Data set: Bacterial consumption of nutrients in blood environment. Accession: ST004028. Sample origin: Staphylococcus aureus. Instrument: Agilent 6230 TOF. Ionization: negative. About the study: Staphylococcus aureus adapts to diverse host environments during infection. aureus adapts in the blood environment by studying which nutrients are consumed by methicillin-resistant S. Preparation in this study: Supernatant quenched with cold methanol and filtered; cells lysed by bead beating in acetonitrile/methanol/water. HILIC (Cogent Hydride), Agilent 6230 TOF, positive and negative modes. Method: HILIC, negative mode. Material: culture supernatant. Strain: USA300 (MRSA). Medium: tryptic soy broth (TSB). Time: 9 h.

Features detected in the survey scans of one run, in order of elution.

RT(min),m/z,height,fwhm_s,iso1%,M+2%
5.08,790.296,2.9e4,6,-,-
5.08,506.253,2.3e4,18,-,-
5.08,280.107,2.2e4,12,-,-
5.08,623.335,2.1e4,6,-,-
5.08,88.040,1.9e4,8,-,-
5.08,172.020,1.9e4,4,-,-
5.08,719.373,1.7e4,4,56,-
5.08,631.357,1.6e4,9,-,-
5.08,651.337,1.4e4,8,-,-
5.08,452.187,1.3e4,5,-,-
5.08,689.365,1.2e4,6,-,-
5.08,559.300,1.2e4,7,-,-
5.08,808.310,1.2e4,4,-,-
5.08,752.393,1.1e4,7,-,-
5.08,566.276,1.0e4,6,-,-
5.10,643.331,4.8e4,7,-,-
5.10,392.113,4.3e4,5,-,-
5.10,518.311,4.0e4,9,-,-
5.10,516.270,3.4e4,4,-,-
5.10,629.352,3.2e4,4,-,-
5.10,448.227,3.0e4,7,-,-
5.10,492.248,2.5e4,17,-,-
5.10,564.284,2.4e4,7,-,-
5.10,486.264,2.3e4,4,-,-
5.10,677.360,2.1e4,8,-,-
5.10,661.385,2.0e4,4,-,-
5.10,676.370,1.9e4,5,-,-
5.10,705.353,1.8e4,5,-,-
5.10,592.296,1.8e4,5,-,-
5.10,645.338,1.6e4,8,-,-
5.10,691.356,1.4e4,6,-,-
5.10,746.408,1.3e4,6,-,-
5.10,340.134,1.3e4,4,-,-
5.10,637.327,1.1e4,5,-,-
5.10,665.338,1.0e4,4,-,-
5.10,802.433,1.0e4,4,-,-
5.10,776.418,9.4e3,4,-,-
5.10,730.396,9.3e3,4,-,-
5.10,804.409,8.8e3,4,-,-
5.10,704.379,8.5e3,5,-,-
5.10,760.414,7.6e3,5,-,-
5.12,682.376,2.7e4,4,-,-
5.12,659.354,1.6e4,7,-,-
5.12,357.210,1.5e4,9,-,-
5.12,702.400,1.3e4,4,-,-
5.12,716.414,1.3e4,4,-,-
5.12,748.405,9.3e3,5,-,-
5.13,504.298,4.8e4,6,-,-
5.13,714.436,3.2e4,5,-,-
5.13,670.411,3.2e4,4,-,-
5.13,843.477,1.4e4,5,-,-
5.15,767.464,2.0e4,4,-,-
5.15,337.063,7.8e3,6,-,-
5.17,397.244,4.7e4,5,-,-
5.17,437.271,2.5e4,7,-,-
5.17,482.297,2.2e4,5,-,-
5.18,628.263,4.3e4,4,-,-
5.18,304.150,4.1e4,7,-,-
5.18,451.216,4.0e4,3,-,-
5.18,284.160,3.9e4,4,-,-
5.18,159.076,3.1e4,4,-,-
5.18,274.139,2.2e4,7,-,-
5.18,314.173,1.7e4,5,-,-
5.18,189.088,1.6e4,4,-,-
5.18,281.110,1.5e4,3,-,-
5.18,145.061,9.2e3,4,-,-
5.18,470.263,8.5e3,4,-,-
5.20,214.032,3.9e4,5,-,-
5.20,236.014,3.2e4,4,-,-
5.20,304.001,3.2e4,4,-,-
5.20,295.139,2.8e4,4,-,-
5.20,371.989,2.6e4,4,-,-
5.20,439.976,2.1e4,4,-,-
5.20,643.938,2.0e4,4,-,-
5.20,575.951,2.0e4,4,-,-
5.20,507.964,2.0e4,4,-,-
5.20,711.926,1.8e4,3,-,-
5.20,779.913,1.7e4,3,-,-
5.20,847.899,1.4e4,3,-,-
5.20,772.347,1.3e4,9,-,-
5.20,840.334,8.9e3,11,-,-
5.20,200.017,7.6e3,5,-,-
5.20,357.973,7.1e3,4,-,-
5.20,84.008,5.7e3,5,-,-
5.20,697.911,5.4e3,4,-,-
5.20,815.286,5.3e3,6,-,-
5.23,996.821,4.4e4,24,20,-
5.23,1064.809,3.9e4,24,24,-
5.23,894.840,2.6e4,6,-,-
5.23,1030.815,2.0e4,6,-,-
5.23,691.380,9.7e3,42,-,-
5.23,929.337,8.9e3,21,112,-
5.23,1065.310,8.8e3,6,108,-
5.23,759.368,8.3e3,44,47,-
5.23,1167.295,8.1e3,5,-,-
5.23,1133.298,7.0e3,5,137,-
5.23,554.904,6.2e3,38,-,-
5.25,690.878,2.9e4,48,-,-
5.25,758.865,2.8e4,46,14,-
5.25,622.891,2.7e4,48,14,-
5.25,826.853,2.6e4,46,19,-
5.25,295.052,1.3e4,5,-,-
5.25,725.374,9.1e3,24,-,-
5.25,827.355,9.0e3,22,54,-
5.25,861.349,8.5e3,25,-,-
5.25,363.038,7.2e3,5,-,-
5.27,525.231,1.0e4,6,-,-
5.27,296.082,8.7e3,4,-,-
5.27,318.068,7.8e3,4,-,-
5.27,593.217,7.0e3,5,-,-
5.27,623.394,6.9e3,49,55,-
5.28,930.375,1.5e4,7,-,-
5.28,1032.357,1.1e4,7,26,-
5.28,1100.343,1.1e4,7,19,-
5.28,1066.350,1.1e4,8,73,-
5.28,1134.337,1.0e4,8,71,-
5.28,1168.332,8.3e3,8,33,-
5.28,360.126,7.9e3,13,-,-
5.28,1032.862,6.6e3,7,-,-
5.28,908.321,5.5e3,11,58,-
5.28,964.873,5.4e3,7,-,-
5.30,456.008,4.4e4,5,14,-
5.30,591.982,3.9e4,5,-,-
5.30,659.970,3.9e4,5,18,-
5.30,116.071,3.8e4,6,-,-
5.30,523.995,3.2e4,5,-,-
5.30,727.957,3.2e4,5,17,-
5.30,795.944,2.8e4,5,17,-
5.30,162.075,2.3e4,4,-,-
5.30,863.932,2.1e4,5,25,-
5.30,238.930,1.8e4,7,-,-
5.30,931.918,1.7e4,6,32,-
5.30,1067.894,1.7e4,5,19,-
5.30,999.906,1.6e4,5,25,-
5.30,794.401,1.6e4,7,-,-
5.30,726.413,1.5e4,6,-,-
5.30,760.408,1.4e4,7,-,-
5.30,862.389,1.4e4,7,-,-
5.30,828.395,1.4e4,7,19,-
5.30,1135.880,1.4e4,5,-,-
5.30,896.383,1.3e4,7,-,-
5.30,391.106,1.2e4,5,-,-
5.30,998.363,1.2e4,7,60,-
5.30,658.426,1.1e4,6,-,-
5.30,964.370,1.1e4,8,-,-
5.30,692.420,1.1e4,5,-,-
5.30,323.119,1.0e4,4,-,-
5.30,448.092,1.0e4,8,-,-
5.30,459.094,9.9e3,5,-,-
5.30,527.080,9.1e3,4,-,-
5.30,1169.875,8.7e3,6,-,-
5.30,799.029,8.0e3,4,-,-
5.30,663.054,7.7e3,4,-,-
5.30,1101.888,7.2e3,5,-,-
5.30,794.893,7.0e3,4,-,-
5.30,516.079,6.4e3,6,-,-
5.30,829.937,6.1e3,4,-,-
5.30,930.867,6.0e3,7,-,-
5.30,897.928,5.9e3,4,-,-
5.30,240.928,5.7e3,7,-,-
5.30,761.948,5.7e3,5,-,-
5.30,613.207,5.6e3,7,-,-
5.32,633.324,1.6e4,8,37,-
5.32,292.139,1.1e4,6,-,-
5.32,701.311,1.0e4,8,43,-
5.32,428.113,7.6e3,8,-,-
5.32,862.884,6.1e3,5,-,-
5.32,512.271,5.4e3,6,-,-
5.33,670.229,9.2e3,10,-,-
5.33,210.087,7.3e3,9,-,-
5.33,534.253,7.2e3,11,-,-
5.33,602.242,6.6e3,13,36,-
5.35,997.323,8.3e3,26,-,-
5.35,657.386,7.8e3,45,-,-
5.35,1031.317,7.6e3,22,67,-
5.35,793.362,7.5e3,46,-,-
5.37,1132.796,3.2e4,24,-,-
5.37,1166.790,1.5e4,14,-,-
5.37,1099.304,7.9e3,18,-,-
5.37,895.344,7.7e3,43,-,-
5.38,962.828,2.1e4,18,18,-
5.38,1098.803,1.5e4,18,30,-
5.38,861.850,1.0e4,48,-,-
5.42,963.331,8.0e3,24,-,-
5.42,1059.802,6.0e3,13,-,-
5.42,889.834,6.0e3,17,-,-
5.43,1093.792,5.9e3,11,-,-
5.45,685.142,1.0e4,13,25,-
5.45,991.813,6.7e3,14,47,-
5.47,1127.786,6.2e3,9,46,-
5.48,617.154,2.3e4,13,28,9
5.48,787.848,7.1e3,16,-,-
5.48,1025.805,6.5e3,11,-,-
5.48,1161.786,5.5e3,12,-,-
5.50,312.118,2.4e4,15,-,-
5.53,244.129,2.8e4,14,16,-
5.53,380.105,1.8e4,14,21,-
5.55,253.080,6.3e3,12,-,-
5.57,1127.811,5.6e3,11,-,-
5.58,305.078,9.4e3,14,-,-
5.58,855.839,6.5e3,22,49,-
5.60,889.377,9.2e3,13,-,-
5.60,753.401,9.1e3,13,-,-
5.60,1161.325,7.2e3,14,-,-
5.60,515.179,7.1e3,11,-,-
5.60,1053.881,7.1e3,11,-,-
5.60,1195.320,6.5e3,14,42,-
5.60,658.889,5.6e3,57,-,-
5.62,102.055,2.0e4,12,-,-
5.62,374.005,1.6e4,10,-,-
5.62,713.942,1.3e4,11,-,-
5.62,781.929,1.2e4,10,-,-
5.62,855.383,9.2e3,13,-,-
5.62,1025.350,9.1e3,13,-,-
5.62,509.980,8.6e3,10,-,-
5.62,957.365,8.4e3,13,-,-
5.62,787.394,8.3e3,12,-,-
5.62,148.060,8.0e3,10,-,-
5.62,140.985,5.9e3,12,-,-
5.62,855.856,5.8e3,7,-,-
5.62,1093.821,5.6e3,7,-,-
5.63,238.028,4.2e4,11,10,-
5.63,295.139,3.0e4,11,16,-
5.63,306.017,1.8e4,12,-,-
5.63,849.917,1.3e4,10,-,-
5.63,441.992,1.3e4,10,-,-
5.63,645.954,1.0e4,11,-,-
5.63,821.389,9.8e3,12,-,-
5.63,577.968,9.1e3,10,-,-
5.63,1059.345,9.0e3,12,-,-
5.63,923.371,8.9e3,12,-,-
5.63,719.408,8.9e3,12,-,-
5.63,991.358,8.8e3,12,-,-
5.63,1121.867,7.6e3,11,-,-
5.63,1093.338,7.5e3,12,-,-
5.63,1189.855,7.4e3,10,-,-
5.63,985.893,7.3e3,11,-,-
5.63,685.413,7.3e3,12,-,-
5.63,1127.333,6.6e3,13,-,-
5.63,296.141,6.2e3,11,-,-
5.63,1025.827,5.9e3,10,-,-
5.65,238.085,1.0e4,10,-,-
5.65,220.071,9.3e3,14,-,-
5.65,917.904,9.3e3,10,-,-
5.65,447.191,7.0e3,10,29,-
5.65,295.086,6.1e3,10,-,-
5.65,157.010,5.4e3,17,-,-
5.65,431.064,5.3e3,8,-,-
5.65,172.940,5.3e3,21,-,-
5.67,201.980,2.0e4,11,19,-
5.67,326.132,1.4e4,22,-,-
5.67,136.983,8.7e3,22,-,-
5.67,211.082,8.3e3,14,-,-
5.68,258.144,2.3e4,20,15,-
5.68,394.120,1.2e4,23,20,-
5.68,462.110,8.4e3,20,-,-
5.70,461.151,7.2e3,17,-,-
5.72,617.877,7.1e3,75,-,-
5.73,753.852,7.7e3,51,-,-
5.73,1195.775,5.6e3,15,-,-
5.75,1127.786,5.8e3,20,-,-
5.77,991.810,7.3e3,21,44,-
5.77,1093.793,6.9e3,21,-,-
5.78,218.934,1.3e4,11,-,-
5.80,216.933,2.0e4,14,-,-
5.80,685.865,8.1e3,73,51,-
5.80,889.828,6.8e3,50,-,-
5.80,1025.804,6.4e3,27,-,-
5.82,923.826,7.2e3,60,57,-
5.82,1059.798,6.3e3,19,67,42
5.82,1161.782,5.3e3,18,66,-
5.83,821.840,7.3e3,52,-,-
5.90,134.919,5.5e3,38,-,-
5.92,349.026,1.0e4,11,-,-
5.92,1021.645,6.2e3,12,-,-
5.92,552.985,5.3e3,13,-,-
5.93,145.060,3.5e4,13,8,-
5.93,281.036,2.1e4,13,-,-
5.93,620.973,6.1e3,12,-,-
5.95,213.048,3.4e4,14,10,-
5.95,287.086,8.6e3,17,-,-
5.95,417.011,7.0e3,14,-,-
5.98,219.097,2.3e4,13,-,-
5.98,84.009,1.0e4,101,-,-
6.00,189.087,3.2e4,13,11,-
6.00,270.145,7.9e3,15,-,-
6.02,984.351,6.3e3,28,-,-
6.02,1175.834,6.2e3,23,42,-
6.02,312.132,5.7e3,11,-,-
6.03,257.074,1.3e4,14,-,-
6.03,220.077,8.1e3,11,-,-
6.03,325.064,7.6e3,14,-,-
6.03,563.952,6.5e3,26,-,-
6.03,338.133,5.8e3,17,-,-
6.03,413.106,5.4e3,12,-,-
6.05,435.187,1.5e4,24,-,-
6.05,814.383,7.4e3,22,-,-
6.05,848.375,7.3e3,24,-,-
6.05,916.362,6.5e3,22,-,-
6.05,162.067,5.8e3,53,-,-
6.05,549.168,5.7e3,17,-,-
6.07,295.140,3.5e4,26,21,-
6.07,503.171,1.9e4,19,26,-
6.07,835.901,1.1e4,23,-,-
6.07,699.926,1.0e4,25,-,-
6.07,780.387,8.2e3,22,-,-
6.07,712.400,6.5e3,27,-,-
6.07,427.977,6.0e3,26,-,-
6.07,580.259,5.6e3,22,44,-
6.08,1138.438,1.1e4,14,61,30
6.08,572.190,6.2e3,7,38,-
6.08,678.405,5.9e3,27,-,-
6.10,767.913,1.1e4,22,24,-
6.10,882.369,7.5e3,25,-,-
6.10,335.046,7.4e3,14,-,-
6.10,571.161,6.8e3,24,-,-
6.10,746.393,6.6e3,24,-,-
6.10,403.032,5.3e3,18,-,-
6.12,1039.863,7.4e3,23,-,-
6.12,225.014,7.2e3,20,-,-
6.12,1107.851,5.5e3,26,-,-
6.12,186.037,5.5e3,24,-,-
6.13,88.040,3.3e4,22,-,-
6.13,903.888,9.3e3,22,29,-
6.13,971.876,7.3e3,24,-,-
6.13,267.065,7.2e3,12,-,-
6.15,199.069,3.2e4,17,-,-
6.15,292.001,1.6e4,22,-,-
6.15,551.319,8.9e3,30,-,-
6.15,157.023,8.4e3,14,-,-
6.15,376.903,6.2e3,77,-,-
6.15,950.356,6.0e3,26,-,-
6.15,118.050,5.9e3,21,-,-
6.17,359.989,1.2e4,23,-,-
6.17,265.129,8.2e3,30,-,-
6.17,313.099,7.8e3,26,-,-
6.17,631.939,7.7e3,25,-,-
6.17,609.557,6.4e3,29,-,-
6.17,495.964,5.6e3,24,-,-
6.18,521.326,8.0e3,25,-,-
6.20,328.112,2.9e4,25,20,-
6.20,578.868,2.2e4,69,17,-
6.20,581.525,2.0e4,28,44,11
6.20,187.964,1.9e4,24,-,-
6.20,220.072,1.2e4,21,-,-
6.20,403.162,8.0e3,77,-,-
6.20,648.854,7.3e3,72,-,-
6.20,172.941,6.6e3,48,-,-
6.20,506.335,6.5e3,102,-,-
6.20,877.358,5.5e3,25,-,-
6.22,510.880,2.0e4,68,-,-
6.22,396.099,1.8e4,27,-,-
6.22,442.893,1.8e4,73,-,-
6.22,136.981,1.7e4,75,-,-
6.22,699.476,8.1e3,70,60,-
6.22,251.100,6.5e3,75,-,-
6.22,308.916,6.4e3,72,-,-
6.22,444.891,5.9e3,74,-,-
6.22,741.378,5.5e3,22,-,-
6.22,240.928,5.4e3,68,-,-
6.23,177.066,1.2e4,75,-,-
6.23,312.102,1.0e4,13,-,-
6.23,140.985,1.0e4,73,-,-
6.23,464.087,7.8e3,27,-,-
6.23,651.871,7.5e3,76,-,-
6.23,242.102,7.2e3,30,-,-
6.23,460.329,5.5e3,37,-,-
6.25,102.956,3.2e4,79,-,-
6.25,61.988,2.3e4,67,-,-
6.25,646.855,2.0e4,72,-,-
6.25,129.975,1.9e4,64,-,-
6.25,714.843,1.8e4,74,25,36
6.25,374.905,1.6e4,76,-,-
6.25,505.331,1.5e4,195,-,-
6.25,134.045,1.5e4,27,-,-
6.25,104.953,1.3e4,77,-,-
6.25,782.831,1.3e4,78,-,-
6.25,345.120,9.8e3,26,-,-
6.25,352.161,8.1e3,25,-,-
6.27,572.115,5.6e3,15,-,-
6.27,301.107,5.5e3,29,-,-
6.28,306.918,1.7e4,81,-,-
6.28,86.986,1.4e4,73,-,-
6.28,850.819,9.9e3,82,34,37
6.28,512.878,7.4e3,49,-,-
6.28,126.055,5.3e3,30,-,-
6.30,459.325,1.5e4,199,-,-
6.30,65.999,1.5e4,31,-,-
6.30,180.052,9.3e3,35,-,-
6.30,719.858,7.5e3,52,-,-
6.30,251.098,6.8e3,9,-,-
6.30,986.795,5.8e3,58,-,-
6.32,57.976,1.2e4,91,-,-
6.32,380.094,9.1e3,19,-,-
6.32,580.866,8.6e3,68,-,-
6.32,362.201,7.2e3,21,-,-
6.32,137.968,6.6e3,65,-,-
6.32,583.883,6.4e3,73,-,-
6.33,170.943,1.6e4,73,-,-
6.35,649.512,2.5e4,68,52,-
